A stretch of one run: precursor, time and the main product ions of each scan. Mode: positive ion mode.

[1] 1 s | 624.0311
**+ 0-5%** 455.987	477.989	558.016
**++ 5-25%** 540.005
**+++ 25-100%** 622.028

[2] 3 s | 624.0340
**+ 0-5%** 475.993	477.988	558.014
**++ 5-25%** 540.006
**+++ 25-100%** 622.029

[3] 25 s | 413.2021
**++ 5-25%** 129.101	130.046	138.053	147.078	152.054	153.041	159.023	181.097	185.055	188.106	200.111	209.093	227.099	246.102	413.201
**+++ 25-100%** 137.046	187.107	199.107

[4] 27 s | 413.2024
**++ 5-25%** 102.055	110.069	129.099	130.047	136.059	137.047	139.050	152.053	159.033	169.094	182.081	188.105	195.123	199.137	209.095	290.050
**+++ 25-100%** 187.107	199.107

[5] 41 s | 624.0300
**+ 0-5%** 475.991	477.989	558.018	624.033
**++ 5-25%** 540.005
**+++ 25-100%** 622.030

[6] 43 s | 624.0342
**+ 0-5%** 393.968	558.018
**++ 5-25%** 477.989	540.004
**+++ 25-100%** 622.028

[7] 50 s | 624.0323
**+ 0-5%** 475.990	558.014	624.033
**++ 5-25%** 477.986	540.006
**+++ 25-100%** 622.029

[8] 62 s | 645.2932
**+++ 25-100%** 130.084	173.088	173.806	185.089	213.086	214.128	244.170	256.989	259.089	267.153	346.146	387.017	442.151	453.951	506.324	526.609	589.245	621.261

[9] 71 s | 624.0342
**+ 0-5%** 455.985	475.993	477.988	558.017
**++ 5-25%** 540.005
**+++ 25-100%** 622.029

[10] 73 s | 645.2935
**+++ 25-100%** 129.099	130.082	183.146	185.091	186.095	213.087	230.140	248.156	259.099	291.132	298.174	326.173	359.190	379.122	442.160	454.235	475.167	645.302

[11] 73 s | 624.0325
**+ 0-5%** 393.971	455.988	475.992	558.015
**++ 5-25%** 477.989	540.005
**+++ 25-100%** 622.028

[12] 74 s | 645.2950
**++ 5-25%** 130.085	171.074	186.091	350.161	479.924
**+++ 25-100%** 125.066	147.110	183.152	185.092	213.085	226.083	245.078	248.156	326.164	327.136	506.245	637.276	645.292

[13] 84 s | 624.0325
**+ 0-5%** 393.970	541.008	558.017
**++ 5-25%** 477.990	540.005
**+++ 25-100%** 622.029

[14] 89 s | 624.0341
**+ 0-5%** 477.989	558.015
**++ 5-25%** 540.005
**+++ 25-100%** 622.028

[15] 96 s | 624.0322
**+ 0-5%** 393.971	475.994	477.990	558.016	624.031
**++ 5-25%** 540.006
**+++ 25-100%** 622.029

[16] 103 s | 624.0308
**+ 0-5%** 393.970	413.977	475.993	558.016	624.031
**++ 5-25%** 477.989	540.006
**+++ 25-100%** 622.028

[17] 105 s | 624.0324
**+ 0-5%** 393.970	413.977	455.987	475.993	558.017
**++ 5-25%** 477.987	540.006
**+++ 25-100%** 622.029

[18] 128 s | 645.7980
**++ 5-25%** 146.065	214.096	255.024	288.182	308.152	369.121	396.903	399.998	444.901	462.078	507.027	519.276	537.654	544.771	588.258	622.024
**+++ 25-100%** 185.088	644.006

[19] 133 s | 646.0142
**++ 5-25%** 213.090	230.119	236.953	283.062	296.080	408.091	409.036	412.937	415.363	449.923	453.294	461.483	499.175	548.343	589.228	644.333	644.353
**+++ 25-100%** 644.009

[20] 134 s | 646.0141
**++ 5-25%** 129.108	309.124	325.150	364.091	374.105	394.903	403.776	424.995	430.945	439.719	455.504	469.241	470.432	482.202	526.302	576.863	646.006
**+++ 25-100%** 644.008

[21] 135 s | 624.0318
**+ 0-5%** 393.971	413.976	455.985	475.995	558.018
**++ 5-25%** 477.990	540.006
**+++ 25-100%** 622.029

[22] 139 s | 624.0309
**+ 0-5%** 393.970	413.977	475.994	477.988	558.019	624.032
**++ 5-25%** 540.005
**+++ 25-100%** 622.029

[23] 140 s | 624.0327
**+ 0-5%** 558.014	624.030
**++ 5-25%** 477.988	540.005
**+++ 25-100%** 622.029

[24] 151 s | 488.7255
**++ 5-25%** 140.080	157.098	173.057	176.120	177.098	201.123	216.101	229.121	268.156	272.172	276.137	344.215	458.232
**+++ 25-100%** 120.080	175.117	255.144	256.142	343.207

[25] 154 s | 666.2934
**++ 5-25%** 189.125	241.083	284.120	321.150	323.752	413.168	512.888	528.187	540.006	549.822	583.022	621.227	623.025	656.248	657.269
**+++ 25-100%** 230.116	359.155	622.027

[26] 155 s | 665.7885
**++ 5-25%** 118.081	119.078	187.072	190.125	230.110	241.081	244.093	284.123	342.144	373.135	487.211	510.187	528.183	545.208	610.858	623.026
**+++ 25-100%** 359.159	622.028

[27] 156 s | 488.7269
**++ 5-25%** 103.052	121.085	158.090	175.119	177.102	191.119	205.097	244.091	256.148	272.171	276.136	288.081	326.188	359.119	458.233
**+++ 25-100%** 120.080	255.145	343.207

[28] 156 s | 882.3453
**++ 5-25%** 207.108	227.102	235.103	458.185	504.200	524.309	542.677	591.203	633.252	648.255	699.840	777.294	778.326	864.344
**+++ 25-100%** 371.158	476.194	477.207	882.349

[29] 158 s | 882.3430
**++ 5-25%** 207.112	217.083	235.106	284.124	371.153	399.153	407.159	458.189	477.199	543.203	605.246	672.265	690.277	777.323	864.330
**+++ 25-100%** 227.103	476.198	882.341

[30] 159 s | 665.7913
**++ 5-25%** 118.087	133.063	187.068	189.120	195.071	213.088	240.092	284.124	413.170	414.161
**+++ 25-100%** 230.112	231.098	244.095	359.157	376.186	487.213	528.197	622.027

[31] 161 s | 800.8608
**++ 5-25%** 133.061	202.132	204.103	302.157	328.198	330.122	482.178	498.415	558.257	580.277	585.254	586.278	686.808	705.313	797.333
**+++ 25-100%** 201.122	229.117	301.147

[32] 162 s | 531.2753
**++ 5-25%** 129.106	141.104	153.099	157.096	170.082	201.122	217.083	227.098	229.119	230.155	246.121	302.076	316.187	342.135	436.507
**+++ 25-100%** 136.076	185.087	229.154

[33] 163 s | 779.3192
**++ 5-25%** 185.091	228.109	256.086	301.158	353.138	372.147	389.175	546.210	603.227
**+++ 25-100%** 199.109	227.102	284.124	442.191	460.201	461.212	575.228	690.264	779.318

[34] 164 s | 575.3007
**++ 5-25%** 129.101	153.072	157.064	189.086	217.082	235.145	251.104	253.098	290.099	304.111	314.104	361.175	506.168	569.206
**+++ 25-100%** 185.164	187.106	213.156	234.143

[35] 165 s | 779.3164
**++ 5-25%** 199.110	243.113	284.126	547.214	575.226	575.261	603.245	691.262	761.304
**+++ 25-100%** 227.101	320.123	342.119	442.191	460.201	461.208	546.215	690.274	779.317

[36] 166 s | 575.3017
**++ 5-25%** 129.103	187.106	189.087	199.070	234.143	286.105	290.100	304.113	333.211	334.214	419.142	431.179	488.164	506.171	518.209
**+++ 25-100%** 185.164	213.156	217.084

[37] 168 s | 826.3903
**++ 5-25%** 188.115	241.080	258.142	402.166	427.228	432.227	498.216	570.268	640.292	677.010
**+++ 25-100%** 169.097	187.106	240.135	330.129	331.134	401.165	426.232	569.249

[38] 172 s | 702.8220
**++ 5-25%** 101.076	200.106	214.090	245.068	262.173	339.200	346.132	531.745	676.786
**+++ 25-100%** 129.101	185.091	213.084	230.148	231.097	326.166	442.168	454.224	643.996

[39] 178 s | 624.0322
**+ 0-5%** 393.970	455.984	475.994	477.989	558.013	624.033
**++ 5-25%** 540.005
**+++ 25-100%** 622.029

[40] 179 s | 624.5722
**+ 0-5%** 393.970	475.993	558.017
**++ 5-25%** 477.990	540.006	623.031
**+++ 25-100%** 622.029

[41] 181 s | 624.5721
**+ 0-5%** 415.974	455.983	475.991	541.006
**++ 5-25%** 477.991	540.005	558.015	623.031
**+++ 25-100%** 622.028

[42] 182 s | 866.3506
**++ 5-25%** 199.106	207.112	227.102	235.108	284.124	342.130	371.157	407.157	442.193	461.204	575.234	632.247	633.253	777.304	778.311	848.345
**+++ 25-100%** 460.203	866.350

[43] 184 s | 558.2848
**++ 5-25%** 183.152	268.128	429.211
**+++ 25-100%** 129.101	140.072	185.094	195.078	201.085	203.102	213.091	230.113	240.135	258.109	276.152	313.185	341.156	442.229	542.260

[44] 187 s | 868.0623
**++ 5-25%** 129.102	183.147	227.101	244.100	327.170	461.195	844.433	862.058
**+++ 25-100%** 185.091	189.123	213.087	326.169	454.233	460.202	655.297	843.422	866.347	868.063

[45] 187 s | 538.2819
**++ 5-25%** 114.090	136.072	147.114	155.081	160.117	167.084	173.092	187.141	214.115	226.122	251.129	252.137	305.179	418.270
**+++ 25-100%** 143.081	159.113	187.109	201.084

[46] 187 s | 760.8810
**++ 5-25%** 170.100	286.135	343.131	408.222	431.176	444.249	445.248	615.348	622.034
**+++ 25-100%** 240.135	241.077	259.094	324.116	342.130	360.137	413.165	545.803	612.328

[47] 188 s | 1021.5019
**+++ 25-100%** 304.111	316.148	389.165	506.180	587.220	593.282	603.292	686.299	704.306	718.329	789.399	799.381	817.388	818.398	898.438	916.456	917.465	1021.504

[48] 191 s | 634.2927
**++ 5-25%** 175.084	185.094	201.121	215.085	225.134	236.109	242.147	263.104	301.104	472.208	503.241
**+++ 25-100%** 120.081	171.072	190.086	204.130	235.109	333.173	461.226

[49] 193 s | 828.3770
**++ 5-25%** 187.072	217.082	229.121	284.086	303.098	373.176	383.165	384.186	385.194	402.186	455.209	500.233	641.314	760.830	828.365
**+++ 25-100%** 173.058	302.097	401.171

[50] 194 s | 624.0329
**+ 0-5%** 475.991	477.989
**++ 5-25%** 540.006	558.016
**+++ 25-100%** 622.029

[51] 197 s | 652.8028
**++ 5-25%** 147.115	171.113	199.110	258.145	324.120	344.123	585.256
**+++ 25-100%** 129.103	213.087	226.119	229.096	244.126	276.152	314.170	415.160	544.209	545.214	652.804

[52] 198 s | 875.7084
**+++ 25-100%** 118.084	171.075	185.090	189.124	196.058	213.086	243.103	244.096	298.178	308.157	326.167	454.225	506.216	812.662	837.026	866.355	867.345	875.705

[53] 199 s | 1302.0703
**++ 5-25%** 299.170	300.158	317.181	326.174	454.232	528.191	568.263	656.253	972.422	1043.425	1139.978	1207.511	1244.580	1293.078	1294.089
**+++ 25-100%** 844.369	845.371	1302.059

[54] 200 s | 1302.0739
**++ 5-25%** 185.091	846.371	972.455	1294.564
**+++ 25-100%** 284.124	454.228	482.189	528.202	545.224	827.326	844.363	845.376	972.409	1207.990	1208.527	1284.048	1293.043	1302.092

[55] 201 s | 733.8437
**++ 5-25%** 187.068	217.085	248.163	258.105	286.102	298.101	317.117	349.205	388.159	462.293	486.215	487.218	678.365
**+++ 25-100%** 227.065	245.077	288.118	316.114	387.150

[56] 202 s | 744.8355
**++ 5-25%** 130.083	143.081	147.111	187.073	230.148	245.074	247.077	248.160	288.117	317.115	622.788	623.225	624.257
**+++ 25-100%** 227.066	316.115	349.209	387.150	744.837

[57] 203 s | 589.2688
**++ 5-25%** 129.105	136.073	148.045	156.084	158.135	163.101	187.137	200.140	230.082	251.144	361.203	405.145	455.237	491.225	497.196
**+++ 25-100%** 157.132	185.128	272.172

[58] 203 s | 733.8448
**++ 5-25%** 136.077	159.077	171.112	187.076	217.081	288.120	317.114	369.138	388.157	462.287	486.220	678.356
**+++ 25-100%** 227.066	245.076	316.114	349.206	350.213	387.150

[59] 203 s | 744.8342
**++ 5-25%** 129.097	130.093	147.110	157.135	159.079	214.155	216.089	227.066	288.123	388.152	622.023	622.803	700.815	727.341	740.321
**+++ 25-100%** 316.114	387.146	744.834

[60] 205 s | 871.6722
**++ 5-25%** 102.054	143.119	460.125	528.194	830.339
**+++ 25-100%** 185.092	196.060	213.086	216.096	284.126	298.175	326.172	454.225	545.211	727.274	844.365	866.344	871.680

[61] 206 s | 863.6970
**+++ 25-100%** 118.085	185.090	189.123	213.086	284.123	298.105	326.172	413.167	460.181	510.185	528.188	545.223	656.254	661.765	679.793	727.285	800.315	844.362

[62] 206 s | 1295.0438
**++ 5-25%** 284.121	355.123	413.176	444.164	528.190	728.276	784.316	820.304	826.359	972.434	1231.505	1292.530
**+++ 25-100%** 656.257	844.360	845.376	913.379	1293.028	1293.542

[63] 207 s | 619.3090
**++ 5-25%** 147.112	174.058	331.952	351.962	393.968	413.978	414.966	415.971	455.988	457.983	541.003	619.311
**+++ 25-100%** 289.084	360.120	475.992	477.988	540.005	558.016

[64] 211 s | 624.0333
**+ 0-5%** 393.971	558.015	624.027
**++ 5-25%** 477.990	540.005
**+++ 25-100%** 622.029

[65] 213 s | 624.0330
**+ 0-5%** 393.968
**++ 5-25%** 477.988	540.005	558.016
**+++ 25-100%** 622.029

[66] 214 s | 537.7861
**++ 5-25%** 136.075	171.115	171.148	186.123	222.120	319.161	319.168	358.148	438.232	440.153
**+++ 25-100%** 129.104	173.128	201.122	204.132	229.119	238.148	244.159	259.090

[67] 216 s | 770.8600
**++ 5-25%** 129.100	203.114	214.165	216.098	384.214	425.241	427.298	470.253	521.236	528.189	528.359	549.277	599.286	611.738	618.195
**+++ 25-100%** 110.070	185.162	213.159

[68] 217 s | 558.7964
**++ 5-25%** 129.101	169.136	207.109	278.152	286.194	325.148	366.145	498.207
**+++ 25-100%** 110.070	136.077	141.105	173.128	183.109	324.153	425.197	426.207	556.234	557.239

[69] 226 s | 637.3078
**++ 5-25%** 102.052	120.076	136.073	199.107	244.134	544.267	624.331	631.295
**+++ 25-100%** 129.101	185.093	213.084	226.119	234.148	240.130	243.132	388.174	415.171	637.303

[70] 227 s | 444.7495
**++ 5-25%** 110.069	120.081	130.064	130.085	141.067	141.099	160.094	173.120	186.118	187.105	226.114
**+++ 25-100%** 115.085	143.079	143.119	159.092	204.134	297.156	390.214

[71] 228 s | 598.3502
**+++ 25-100%** 98.059	183.115	183.149	200.138	201.125	211.146	212.144	282.166	325.185	330.693	331.193	369.219	379.220	379.722	466.273	547.303	563.329	564.336

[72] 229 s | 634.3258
**+++ 25-100%** 102.053	110.071	127.086	129.099	136.077	155.083	173.093	173.125	201.086	226.117	226.156	227.104	235.115	244.166	284.125	383.199	505.779	534.272

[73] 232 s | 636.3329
**+++ 25-100%** 171.110	184.072	202.083	214.118	259.103	273.156	301.151	330.177	344.193	354.180	358.172	372.180	425.251	443.261	444.265	453.239	471.256	636.330

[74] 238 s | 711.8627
**++ 5-25%** 129.100	183.149	186.167	187.151	201.120	203.119	229.116	230.158	231.117	328.185	353.160	354.167	517.216	551.301	587.211
**+++ 25-100%** 185.165	213.160	229.154

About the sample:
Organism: Mus musculus
Mass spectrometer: maXis
Preparation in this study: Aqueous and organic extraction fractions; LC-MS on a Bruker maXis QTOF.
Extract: aqueous
Data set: Mouse dataset
